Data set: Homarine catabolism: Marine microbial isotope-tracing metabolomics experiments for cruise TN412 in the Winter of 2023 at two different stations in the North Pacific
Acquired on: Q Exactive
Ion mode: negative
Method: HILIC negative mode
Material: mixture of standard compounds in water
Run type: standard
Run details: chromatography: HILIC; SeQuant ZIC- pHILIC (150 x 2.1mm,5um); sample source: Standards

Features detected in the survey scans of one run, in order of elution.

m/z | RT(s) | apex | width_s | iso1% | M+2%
136.942 | 999 | 4.1e4 | 22 | - | -
80.011 | 999 | 3.8e4 | 7 | - | -
118.926 | 999 | 2.5e4 | 10 | - | -
160.964 | 1000 | 4.8e4 | 7 | - | -
228.932 | 1000 | 4.3e4 | 19 | - | -
171.102 | 1000 | 3.9e4 | 22 | - | -
141.000 | 1002 | 1.2e5 | 38 | - | -
190.942 | 1004 | 4.6e4 | 38 | - | -
103.998 | 1004 | 3.3e4 | 5 | - | -
61.036 | 1005 | 8.7e4 | 17 | - | -
165.040 | 1005 | 4.5e4 | 18 | - | -
221.072 | 1007 | 4.4e4 | 14 | - | -
72.008 | 1007 | 3.9e4 | 7 | - | -
65.013 | 1008 | 1.6e5 | 22 | - | -
150.066 | 1008 | 8.4e4 | 10 | - | -
93.008 | 1008 | 6.0e4 | 17 | - | -
136.948 | 1008 | 3.9e4 | 15 | - | -
143.070 | 1009 | 4.1e4 | 22 | - | -
234.945 | 1010 | 4.2e4 | 13 | - | -
96.976 | 1010 | 3.6e4 | 17 | - | -
214.081 | 1010 | 1.9e5 | 19 | - | -
254.919 | 1010 | 1.7e5 | 198 | - | -
68.013 | 1010 | 1.5e5 | 19 | - | -
136.051 | 1010 | 1.4e5 | 14 | - | -
82.040 | 1010 | 8.6e4 | 19 | - | -
66.009 | 1010 | 8.0e4 | 12 | - | -
65.997 | 1010 | 7.3e4 | 10 | - | -
209.072 | 1010 | 6.6e4 | 22 | - | -
183.075 | 1010 | 5.1e4 | 18 | - | -
145.123 | 1010 | 2.6e4 | 8 | - | -
114.935 | 1011 | 4.6e4 | 9 | - | -
109.941 | 1011 | 4.4e4 | 24 | - | -
120.056 | 1012 | 1.7e5 | 8 | - | -
118.040 | 1012 | 1.2e5 | 7 | - | -
90.009 | 1012 | 7.3e4 | 24 | - | -
107.024 | 1012 | 7.2e4 | 7 | - | -
212.133 | 1012 | 6.6e4 | 30 | - | -
96.008 | 1012 | 4.0e4 | 14 | - | -
235.121 | 1012 | 3.5e4 | 9 | - | -
92.024 | 1013 | 1.3e5 | 23 | - | -
95.024 | 1013 | 8.6e4 | 21 | - | -
199.170 | 1013 | 7.6e4 | 42 | - | -
110.035 | 1013 | 7.2e4 | 14 | - | -
97.040 | 1013 | 6.2e4 | 17 | - | -
166.957 | 1013 | 5.8e4 | 47 | - | -
151.039 | 1013 | 5.1e4 | 26 | - | -
249.970 | 1013 | 4.3e4 | 11 | - | -
108.019 | 1013 | 4.3e4 | 17 | - | -
97.028 | 1013 | 3.1e4 | 4 | - | -
123.943 | 1013 | 2.8e4 | 5 | - | -
81.045 | 1014 | 1.0e5 | 20 | - | -
232.962 | 1015 | 3.2e4 | 9 | - | -
99.044 | 1015 | 2.9e4 | 6 | - | -
131.082 | 1016 | 1.7e5 | 22 | - | -
138.066 | 1017 | 5.3e4 | 17 | - | -
212.875 | 1017 | 5.1e4 | 98 | - | -
100.039 | 1017 | 4.5e4 | 8 | - | -
130.040 | 1019 | 1.5e5 | 6 | - | -
105.045 | 1019 | 1.4e5 | 19 | - | -
131.035 | 1019 | 1.2e5 | 22 | - | -
121.051 | 1019 | 1.2e5 | 18 | - | -
163.062 | 1019 | 1.1e5 | 15 | - | -
134.035 | 1019 | 1.0e5 | 19 | - | -
133.051 | 1019 | 9.4e4 | 17 | - | -
157.051 | 1019 | 8.6e4 | 15 | - | -
123.055 | 1019 | 8.6e4 | 13 | - | -
147.067 | 1019 | 7.4e4 | 17 | - | -
175.062 | 1019 | 6.2e4 | 18 | - | -
139.937 | 1019 | 3.2e4 | 7 | - | -
122.035 | 1020 | 9.0e4 | 22 | - | -
61.004 | 1021 | 6.3e4 | 12 | - | -
234.945 | 1023 | 3.7e4 | 10 | - | -
114.019 | 1024 | 3.2e4 | 10 | - | -
228.940 | 1025 | 4.1e4 | 7 | - | -
114.933 | 1026 | 5.9e4 | 34 | - | -
96.996 | 1026 | 4.2e4 | 10 | - | -
212.017 | 1028 | 6.6e4 | 267 | - | -
143.915 | 1028 | 3.8e4 | 25 | - | -
276.901 | 1028 | 5.5e4 | 72 | - | -
74.024 | 1028 | 5.2e4 | 6 | - | -
123.901 | 1029 | 3.8e4 | 10 | - | -
165.040 | 1029 | 3.0e4 | 12 | - | -
114.935 | 1031 | 3.2e4 | 12 | - | -
214.081 | 1033 | 1.8e5 | 6 | - | -
136.942 | 1033 | 5.8e4 | 36 | - | -
251.948 | 1033 | 3.1e4 | 9 | - | -
61.036 | 1034 | 8.4e4 | 29 | - | -
71.013 | 1034 | 6.0e4 | 124 | - | -
61.002 | 1035 | 1.0e5 | 13 | - | -
109.941 | 1036 | 3.5e4 | 13 | - | -
212.131 | 1037 | 5.4e4 | 13 | - | -
370.894 | 1039 | 2.7e4 | 8 | - | -
228.940 | 1040 | 4.9e4 | 6 | - | -
122.035 | 1040 | 3.8e4 | 9 | - | -
157.086 | 1040 | 2.9e4 | 7 | - | -
107.035 | 1041 | 1.2e5 | 12 | - | -
232.937 | 1041 | 2.5e4 | 8 | - | -
146.024 | 1041 | 6.2e4 | 89 | - | -
74.024 | 1041 | 3.6e4 | 9 | - | -
166.957 | 1042 | 1.8e5 | 4 | - | -
80.011 | 1042 | 1.2e5 | 7 | - | -
117.928 | 1042 | 9.9e4 | 104 | - | -
266.929 | 1042 | 7.3e4 | 11 | - | -
249.970 | 1042 | 5.1e4 | 59 | - | -
180.958 | 1042 | 4.7e4 | 37 | - | -
118.941 | 1042 | 4.1e4 | 16 | - | -
136.948 | 1043 | 4.2e4 | 9 | - | -
80.916 | 1043 | 3.4e4 | 14 | - | -
283.629 | 1043 | 3.4e4 | 8 | - | -
118.926 | 1044 | 4.2e4 | 12 | - | -
212.019 | 1046 | 5.2e4 | 7 | - | -
212.975 | 1046 | 3.6e4 | 16 | - | -
141.000 | 1047 | 1.3e5 | 17 | - | -
61.027 | 1047 | 8.9e4 | 29 | - | -
123.901 | 1047 | 4.3e4 | 18 | - | -
157.012 | 1047 | 3.9e4 | 7 | - | -
61.017 | 1049 | 1.7e5 | 7 | - | -
337.906 | 1049 | 5.8e4 | 46 | - | -
234.945 | 1049 | 5.7e4 | 42 | - | -
151.039 | 1049 | 4.4e4 | 55 | - | -
235.121 | 1049 | 4.4e4 | 5 | - | -
134.972 | 1050 | 2.8e4 | 7 | - | -
226.912 | 1052 | 4.0e4 | 7 | - | -
141.000 | 1053 | 1.2e5 | 35 | - | -
115.003 | 1054 | 4.0e4 | 16 | - | -
96.996 | 1054 | 3.8e4 | 10 | - | -
76.981 | 1054 | 3.2e4 | 9 | - | -
252.944 | 1054 | 2.9e4 | 16 | - | -
260.936 | 1055 | 4.2e4 | 28 | - | -
143.915 | 1055 | 5.0e4 | 9 | - | -
274.918 | 1055 | 3.9e4 | 12 | - | -
61.004 | 1056 | 8.6e4 | 21 | - | -
171.102 | 1056 | 3.4e4 | 22 | - | -
136.948 | 1056 | 3.0e4 | 14 | - | -
232.962 | 1057 | 5.2e4 | 10 | - | -
176.941 | 1058 | 9.6e4 | 53 | - | -
99.925 | 1058 | 7.0e4 | 73 | - | -
314.911 | 1060 | 3.9e4 | 24 | - | -
234.957 | 1060 | 3.5e4 | 10 | - | -
113.023 | 1061 | 3.2e4 | 27 | - | -
172.007 | 1062 | 5.6e4 | 16 | - | -
93.000 | 1062 | 3.8e4 | 10 | - | -
199.170 | 1064 | 5.9e4 | 89 | - | -
157.011 | 1064 | 4.5e4 | 8 | - | -
132.056 | 1065 | 1.1e5 | 9 | - | -
136.942 | 1065 | 2.7e4 | 20 | - | -
123.901 | 1066 | 4.6e4 | 14 | - | -
143.070 | 1066 | 4.0e4 | 55 | - | -
78.958 | 1066 | 2.9e4 | 9 | - | -
74.993 | 1068 | 1.3e5 | 157 | - | -
61.027 | 1068 | 7.7e4 | 13 | - | -
284.268 | 1070 | 5.7e4 | 42 | - | -
109.040 | 1070 | 1.4e5 | 10 | - | -
139.937 | 1070 | 3.8e4 | 23 | - | -
143.915 | 1070 | 3.5e4 | 8 | - | -
74.024 | 1070 | 2.9e4 | 9 | - | -
188.939 | 1070 | 2.9e4 | 7 | - | -
95.979 | 1071 | 3.8e4 | 11 | - | -
94.029 | 1073 | 3.0e4 | 10 | - | -
156.939 | 1075 | 2.3e4 | 9 | - | -
214.081 | 1076 | 1.9e5 | 61 | - | -
251.947 | 1077 | 3.6e4 | 7 | - | -
99.008 | 1078 | 3.6e4 | 23 | - | -
76.981 | 1080 | 4.2e4 | 11 | - | -
118.941 | 1080 | 3.1e4 | 24 | - | -
87.019 | 1080 | 2.9e4 | 10 | - | -
123.948 | 1081 | 2.9e4 | 8 | - | -
234.957 | 1082 | 4.4e4 | 50 | - | -
118.040 | 1083 | 3.9e4 | 8 | - | -
61.017 | 1084 | 1.5e5 | 13 | - | -
61.003 | 1084 | 1.1e5 | 5 | - | -
61.006 | 1084 | 7.5e4 | 19 | - | -
169.098 | 1084 | 5.4e4 | 17 | - | -
82.029 | 1084 | 5.2e4 | 8 | - | -
294.912 | 1084 | 4.4e4 | 8 | - | -
92.024 | 1086 | 1.0e5 | 7 | - | -
82.040 | 1086 | 5.6e4 | 7 | - | -
93.008 | 1086 | 3.9e4 | 8 | - | -
122.035 | 1086 | 3.7e4 | 16 | - | -
74.024 | 1087 | 4.6e4 | 15 | - | -
114.935 | 1088 | 5.1e4 | 53 | - | -
95.979 | 1090 | 4.6e4 | 26 | - | -
141.001 | 1091 | 1.1e5 | 8 | - | -
157.086 | 1091 | 3.1e4 | 7 | - | -
212.950 | 1094 | 4.3e4 | 9 | - | -
166.957 | 1094 | 3.9e4 | 7 | - | -
354.878 | 1094 | 3.5e4 | 7 | - | -
134.035 | 1096 | 5.3e4 | 16 | - | -
76.981 | 1097 | 3.6e4 | 9 | - | -
110.939 | 1098 | 8.7e4 | 27 | - | -
171.067 | 1098 | 3.4e4 | 10 | - | -
102.055 | 1099 | 5.6e4 | 47 | - | -
212.975 | 1099 | 5.1e4 | 9 | - | -
80.011 | 1099 | 4.6e4 | 18 | - | -
74.024 | 1099 | 4.6e4 | 5 | - | -
157.086 | 1099 | 3.3e4 | 6 | - | -
294.924 | 1099 | 2.6e4 | 9 | - | -
115.003 | 1100 | 3.7e4 | 24 | - | -
61.010 | 1100 | 4.2e4 | 8 | - | -
134.985 | 1101 | 1.1e5 | 14 | - | -
61.027 | 1101 | 1.0e5 | 23 | - | -
82.040 | 1101 | 5.6e4 | 18 | - | -
284.268 | 1101 | 5.4e4 | 21 | - | -
157.011 | 1101 | 4.1e4 | 31 | - | -
272.942 | 1101 | 3.8e4 | 9 | - | -
118.941 | 1101 | 3.7e4 | 13 | - | -
171.102 | 1101 | 3.3e4 | 17 | - | -
315.886 | 1101 | 3.2e4 | 11 | - | -
91.029 | 1102 | 1.3e5 | 12 | - | -
61.036 | 1102 | 9.1e4 | 27 | - | -
251.948 | 1102 | 4.5e4 | 7 | - | -
190.943 | 1103 | 6.5e4 | 64 | - | -
160.964 | 1104 | 7.1e4 | 19 | - | -
143.071 | 1104 | 4.6e4 | 34 | - | -
82.960 | 1104 | 4.5e4 | 15 | - | -
212.875 | 1104 | 4.1e4 | 47 | - | -
249.970 | 1104 | 3.7e4 | 6 | - | -
268.933 | 1104 | 3.5e4 | 8 | - | -
136.942 | 1104 | 3.3e4 | 14 | - | -
107.024 | 1105 | 6.6e4 | 8 | - | -
141.000 | 1106 | 1.3e5 | 26 | - | -
90.009 | 1107 | 5.1e4 | 66 | - | -
99.008 | 1107 | 4.3e4 | 22 | - | -
91.029 | 1108 | 1.8e5 | 4 | - | -
132.056 | 1108 | 1.8e5 | 7 | - | -
105.045 | 1108 | 1.0e5 | 8 | - | -
120.056 | 1108 | 9.4e4 | 14 | - | -
122.035 | 1108 | 9.3e4 | 5 | - | -
145.051 | 1108 | 9.1e4 | 22 | - | -
131.035 | 1108 | 6.8e4 | 11 | - | -
136.948 | 1108 | 6.5e4 | 66 | - | -
159.067 | 1108 | 6.5e4 | 9 | - | -
118.040 | 1108 | 6.2e4 | 8 | - | -
163.062 | 1108 | 5.6e4 | 19 | - | -
150.066 | 1108 | 4.7e4 | 12 | - | -
147.067 | 1108 | 4.3e4 | 8 | - | -
283.629 | 1108 | 4.2e4 | 6 | - | -
68.013 | 1109 | 1.4e5 | 6 | - | -
82.029 | 1109 | 9.3e4 | 12 | - | -
81.045 | 1109 | 9.0e4 | 7 | - | -
121.051 | 1109 | 7.9e4 | 12 | - | -
123.055 | 1109 | 6.8e4 | 14 | - | -
124.051 | 1109 | 5.4e4 | 6 | - | -
94.029 | 1109 | 3.8e4 | 9 | - | -
114.019 | 1109 | 3.8e4 | 12 | - | -
99.925 | 1111 | 3.9e4 | 8 | - | -
249.970 | 1113 | 5.9e4 | 12 | - | -
337.906 | 1113 | 3.6e4 | 6 | - | -
314.911 | 1114 | 4.6e4 | 23 | - | -
354.878 | 1114 | 3.1e4 | 8 | - | -
226.906 | 1115 | 4.2e4 | 81 | - | -
100.039 | 1118 | 3.3e4 | 17 | - | -
76.981 | 1119 | 4.6e4 | 42 | - | -
216.924 | 1119 | 3.8e4 | 14 | - | -
294.912 | 1119 | 3.1e4 | 11 | - | -
80.011 | 1119 | 2.9e4 | 8 | - | -
215.081 | 1119 | 2.6e4 | 8 | - | -
61.017 | 1120 | 1.7e5 | 13 | - | -
103.039 | 1121 | 1.0e5 | 59 | - | -
120.056 | 1122 | 9.8e4 | 9 | - | -
107.024 | 1122 | 6.3e4 | 7 | - | -
175.062 | 1122 | 5.1e4 | 8 | - | -
111.055 | 1122 | 4.3e4 | 9 | - | -
96.996 | 1122 | 4.2e4 | 31 | - | -
140.965 | 1123 | 3.7e4 | 24 | - | -
82.040 | 1124 | 6.5e4 | 5 | - | -
121.051 | 1124 | 6.4e4 | 12 | - | -
110.035 | 1124 | 6.3e4 | 15 | - | -
223.088 | 1124 | 5.9e4 | 17 | - | -
171.067 | 1124 | 4.9e4 | 15 | - | -
125.035 | 1124 | 4.3e4 | 7 | - | -
157.086 | 1124 | 4.2e4 | 22 | - | -
162.066 | 1124 | 3.6e4 | 7 | - | -
68.013 | 1125 | 1.3e5 | 8 | - | -
148.051 | 1125 | 9.6e4 | 7 | - | -
86.024 | 1125 | 9.5e4 | 33 | - | -
82.029 | 1125 | 8.3e4 | 8 | - | -
66.009 | 1125 | 7.2e4 | 7 | - | -
123.055 | 1125 | 6.0e4 | 8 | - | -
93.008 | 1125 | 4.9e4 | 13 | - | -
235.121 | 1125 | 3.8e4 | 17 | - | -
114.019 | 1125 | 3.4e4 | 6 | - | -
284.268 | 1126 | 5.3e4 | 64 | - | -
166.944 | 1126 | 4.7e4 | 10 | - | -
145.097 | 1127 | 1.8e5 | 22 | - | -
151.039 | 1127 | 4.1e4 | 21 | - | -
171.102 | 1128 | 4.5e4 | 8 | - | -
138.940 | 1128 | 2.7e4 | 6 | - | -
283.630 | 1129 | 4.0e4 | 8 | - | -
115.003 | 1129 | 3.9e4 | 17 | - | -
99.008 | 1130 | 3.1e4 | 4 | - | -
214.080 | 1130 | 1.8e5 | 85 | - | -
141.000 | 1130 | 1.3e5 | 17 | - | -
180.958 | 1130 | 2.8e4 | 5 | - | -
113.023 | 1131 | 3.5e4 | 18 | - | -
111.936 | 1132 | 5.5e4 | 46 | - | -
212.975 | 1132 | 3.5e4 | 10 | - | -
131.035 | 1133 | 4.9e4 | 22 | - | -
162.067 | 1133 | 3.5e4 | 6 | - | -
92.024 | 1134 | 1.1e5 | 17 | - | -
66.009 | 1134 | 9.3e4 | 12 | - | -
61.004 | 1134 | 6.9e4 | 33 | - | -
133.051 | 1134 | 5.4e4 | 43 | - | -
114.935 | 1134 | 3.5e4 | 13 | - | -
216.924 | 1134 | 3.1e4 | 8 | - | -
314.911 | 1135 | 4.0e4 | 7 | - | -
157.011 | 1135 | 3.9e4 | 7 | - | -
109.941 | 1136 | 1.1e5 | 63 | - | -
72.008 | 1136 | 3.7e4 | 9 | - | -
166.957 | 1137 | 3.1e4 | 9 | - | -
139.937 | 1138 | 7.9e4 | 70 | - | -
234.957 | 1138 | 4.1e4 | 6 | - | -
107.043 | 1139 | 7.4e4 | 11 | - | -
99.019 | 1139 | 3.9e4 | 7 | - | -
114.935 | 1139 | 3.8e4 | 6 | - | -
143.070 | 1140 | 4.7e4 | 15 | - | -
136.961 | 1140 | 3.8e4 | 5 | - | -
157.051 | 1141 | 4.7e4 | 16 | - | -
65.997 | 1142 | 6.4e4 | 15 | - | -
82.040 | 1142 | 5.8e4 | 15 | - | -
111.055 | 1142 | 3.6e4 | 9 | - | -
145.051 | 1143 | 1.3e5 | 7 | - | -
136.051 | 1143 | 1.1e5 | 4 | - | -
61.027 | 1143 | 7.6e4 | 29 | - | -
61.027 | 1144 | 5.4e4 | 21 | - | -
146.920 | 1144 | 5.0e4 | 8 | - | -
123.949 | 1144 | 2.7e4 | 6 | - | -
502.750 | 1144 | 6.5e4 | 7 | - | -
208.911 | 1145 | 6.3e4 | 15 | - | -
148.112 | 1145 | 5.6e4 | 19 | - | -
380.820 | 1145 | 4.2e4 | 9 | - | -
138.931 | 1145 | 3.7e4 | 13 | - | -
240.896 | 1146 | 7.4e4 | 12 | - | -
276.839 | 1146 | 4.3e4 | 12 | - | -
546.713 | 1146 | 4.1e4 | 8 | - | -
68.013 | 1147 | 1.6e5 | 9 | - | -
98.024 | 1147 | 1.2e5 | 30 | - | -
358.851 | 1147 | 1.1e5 | 15 | - | -
360.846 | 1147 | 8.4e4 | 18 | - | -
478.791 | 1147 | 7.1e4 | 11 | - | -
398.830 | 1147 | 5.2e4 | 10 | - | -
294.849 | 1147 | 4.9e4 | 7 | - | -
162.955 | 1147 | 3.8e4 | 17 | - | -
261.862 | 1148 | 1.7e5 | 7 | - | -
282.856 | 1148 | 1.3e5 | 12 | - | -
74.024 | 1148 | 5.2e4 | 67 | - | -
101.060 | 1149 | 1.9e5 | 7 | - | -
380.832 | 1149 | 6.0e4 | 21 | - | -
257.865 | 1149 | 5.1e4 | 7 | - | -
80.011 | 1149 | 4.1e4 | 24 | - | -
82.960 | 1150 | 3.8e4 | 6 | - | -
96.996 | 1152 | 5.2e4 | 59 | - | -
151.039 | 1152 | 4.3e4 | 23 | - | -
71.013 | 1153 | 5.9e4 | 196 | - | -
146.024 | 1153 | 4.4e4 | 20 | - | -
157.051 | 1154 | 6.2e4 | 17 | - | -
137.035 | 1154 | 4.9e4 | 8 | - | -
99.019 | 1154 | 4.6e4 | 13 | - | -
82.029 | 1155 | 9.2e4 | 20 | - | -
163.062 | 1155 | 8.5e4 | 8 | - | -
130.040 | 1155 | 6.6e4 | 31 | - | -
150.066 | 1155 | 6.0e4 | 16 | - | -
138.066 | 1155 | 2.9e4 | 8 | - | -
171.067 | 1157 | 6.9e4 | 6 | - | -
99.925 | 1157 | 4.2e4 | 47 | - | -
123.901 | 1157 | 3.9e4 | 8 | - | -
114.935 | 1158 | 4.4e4 | 27 | - | -
166.944 | 1158 | 4.0e4 | 10 | - | -
252.955 | 1158 | 3.2e4 | 8 | - | -
122.035 | 1159 | 8.5e4 | 12 | - | -
105.045 | 1159 | 7.7e4 | 11 | - | -
95.024 | 1159 | 7.1e4 | 70 | - | -
118.040 | 1159 | 6.6e4 | 35 | - | -
212.963 | 1159 | 4.3e4 | 8 | - | -
97.040 | 1159 | 3.9e4 | 19 | - | -
212.875 | 1159 | 3.7e4 | 10 | - | -
124.051 | 1159 | 3.6e4 | 13 | - | -
211.279 | 1159 | 3.5e4 | 21 | - | -
123.055 | 1159 | 6.3e4 | 69 | - | -
121.040 | 1159 | 5.2e4 | 18 | - | -
96.008 | 1159 | 3.8e4 | 14 | - | -
125.035 | 1159 | 3.7e4 | 12 | - | -
212.130 | 1161 | 4.8e4 | 13 | - | -
234.945 | 1161 | 4.2e4 | 9 | - | -
115.003 | 1161 | 3.4e4 | 11 | - | -
140.965 | 1161 | 2.7e4 | 7 | - | -
222.915 | 1162 | 3.7e4 | 14 | - | -
110.939 | 1162 | 3.2e4 | 15 | - | -
234.957 | 1163 | 4.1e4 | 17 | - | -
171.102 | 1164 | 3.1e4 | 8 | - | -
61.027 | 1166 | 8.9e4 | 15 | - | -
235.121 | 1166 | 2.8e4 | 7 | - | -
190.942 | 1167 | 4.1e4 | 22 | - | -
99.044 | 1168 | 3.2e4 | 13 | - | -
252.944 | 1169 | 4.1e4 | 8 | - | -
100.039 | 1169 | 3.5e4 | 5 | - | -
133.051 | 1170 | 5.2e4 | 7 | - | -
196.941 | 1171 | 3.9e4 | 7 | - | -
220.944 | 1171 | 3.3e4 | 6 | - | -
82.960 | 1172 | 4.3e4 | 11 | - | -
